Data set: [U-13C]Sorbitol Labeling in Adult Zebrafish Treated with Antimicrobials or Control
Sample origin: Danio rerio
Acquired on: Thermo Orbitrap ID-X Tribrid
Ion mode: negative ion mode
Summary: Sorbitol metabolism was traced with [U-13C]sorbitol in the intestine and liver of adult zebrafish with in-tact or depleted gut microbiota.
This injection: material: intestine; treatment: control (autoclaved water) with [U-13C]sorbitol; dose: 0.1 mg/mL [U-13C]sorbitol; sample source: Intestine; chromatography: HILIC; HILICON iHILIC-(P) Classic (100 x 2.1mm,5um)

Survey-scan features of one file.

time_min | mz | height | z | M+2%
1.36 | 788.523 | 3.0e4 | 1 | -
1.36 | 786.507 | 2.3e4 | 1 | -
1.36 | 468.242 | 2.2e4 | 1 | -
1.36 | 892.606 | 2.2e4 | - | -
1.36 | 862.558 | 1.8e4 | 1 | -
1.36 | 304.158 | 1.5e4 | - | -
1.36 | 375.204 | 9.8e3 | - | -
1.36 | 455.230 | 8.9e3 | - | -
1.36 | 621.417 | 8.4e3 | - | -
1.36 | 327.208 | 8.0e3 | - | -
1.36 | 722.513 | 7.2e3 | - | -
1.36 | 770.514 | 6.3e3 | - | -
1.36 | 738.508 | 2.4e4 | 1 | -
1.36 | 279.226 | 2.4e4 | - | -
1.36 | 447.187 | 2.1e4 | - | -
1.36 | 888.575 | 2.0e4 | - | -
1.36 | 844.607 | 1.7e4 | - | -
1.36 | 868.605 | 9.6e3 | - | -
1.36 | 720.496 | 9.2e3 | - | -
1.36 | 73.030 | 9.1e3 | - | -
1.36 | 193.159 | 8.4e3 | - | -
1.36 | 99.020 | 6.3e3 | - | -
1.36 | 760.492 | 4.8e3 | - | -
1.37 | 885.549 | 9.5e4 | 1 | 18
1.37 | 185.154 | 9.2e4 | 1 | -
1.37 | 400.180 | 6.7e4 | 1 | -
1.37 | 818.591 | 6.2e4 | 1 | -
1.37 | 806.497 | 5.6e4 | 1 | 22
1.37 | 840.574 | 3.0e4 | - | -
1.37 | 398.201 | 2.8e4 | - | -
1.37 | 422.200 | 2.7e4 | - | -
1.37 | 714.507 | 1.9e4 | - | -
1.37 | 776.524 | 1.1e4 | 1 | -
1.37 | 324.128 | 1.0e4 | - | -
1.37 | 895.534 | 1.0e4 | - | -
1.37 | 389.164 | 9.9e3 | - | -
1.37 | 509.258 | 9.1e3 | - | -
1.37 | 820.513 | 7.5e3 | - | -
1.37 | 410.200 | 6.7e3 | - | -
1.37 | 77.376 | 4.3e3 | - | -
1.38 | 236.105 | 1.2e5 | 1 | -
1.38 | 883.534 | 9.1e4 | 1 | -
1.38 | 881.518 | 5.5e4 | 1 | -
1.38 | 374.201 | 3.5e4 | - | -
1.38 | 220.146 | 2.9e4 | 1 | -
1.38 | 426.196 | 2.8e4 | 1 | -
1.38 | 907.534 | 2.5e4 | 1 | -
1.38 | 857.518 | 2.4e4 | - | -
1.38 | 861.549 | 2.4e4 | - | -
1.38 | 278.143 | 2.3e4 | - | -
1.38 | 859.534 | 2.2e4 | 1 | -
1.38 | 855.502 | 2.2e4 | 1 | -
1.38 | 290.143 | 1.5e4 | - | -
1.38 | 73.295 | 1.1e4 | - | -
1.38 | 587.359 | 1.0e4 | - | -
1.38 | 376.180 | 9.8e3 | - | -
1.38 | 446.258 | 9.7e3 | - | -
1.38 | 774.544 | 9.1e3 | - | -
1.38 | 832.513 | 9.1e3 | - | -
1.38 | 869.518 | 8.0e3 | - | -
1.38 | 810.528 | 8.0e3 | - | -
1.38 | 556.276 | 7.3e3 | - | -
1.38 | 374.127 | 6.1e3 | - | -
1.38 | 816.576 | 1.1e5 | - | -
1.38 | 221.154 | 8.4e4 | 1 | -
1.38 | 736.492 | 3.1e4 | 1 | -
1.38 | 327.224 | 3.0e4 | - | -
1.38 | 372.185 | 2.9e4 | 1 | -
1.38 | 621.400 | 2.1e4 | 1 | -
1.38 | 297.170 | 2.1e4 | - | -
1.38 | 765.526 | 1.7e4 | - | -
1.38 | 742.539 | 1.1e4 | - | -
1.38 | 871.533 | 9.5e3 | 1 | -
1.38 | 444.243 | 8.2e3 | - | -
1.38 | 740.523 | 8.0e3 | - | -
1.38 | 73.294 | 7.7e3 | - | -
1.38 | 573.310 | 6.9e3 | - | -
1.38 | 824.580 | 6.1e3 | - | -
1.38 | 331.149 | 6.1e3 | - | -
1.38 | 386.201 | 6.0e3 | - | -
1.39 | 527.305 | 1.5e5 | 1 | -
1.39 | 483.273 | 2.5e4 | - | -
1.39 | 360.185 | 2.3e4 | - | -
1.39 | 329.152 | 2.2e4 | - | -
1.39 | 758.498 | 1.6e4 | 1 | -
1.39 | 466.227 | 1.6e4 | 1 | -
1.39 | 833.518 | 1.5e4 | - | -
1.39 | 362.201 | 1.3e4 | - | -
1.39 | 748.527 | 1.2e4 | - | -
1.39 | 837.546 | 1.2e4 | - | -
1.39 | 316.159 | 9.7e3 | - | -
1.39 | 845.610 | 9.4e3 | - | -
1.39 | 301.627 | 9.0e3 | - | -
1.39 | 354.115 | 5.9e3 | - | -
1.39 | 621.437 | 5.6e3 | - | -
1.39 | 780.481 | 5.5e3 | - | -
1.40 | 300.127 | 1.0e5 | 1 | -
1.40 | 348.185 | 1.0e5 | - | -
1.40 | 529.320 | 9.0e4 | 1 | -
1.40 | 302.143 | 5.2e4 | 1 | -
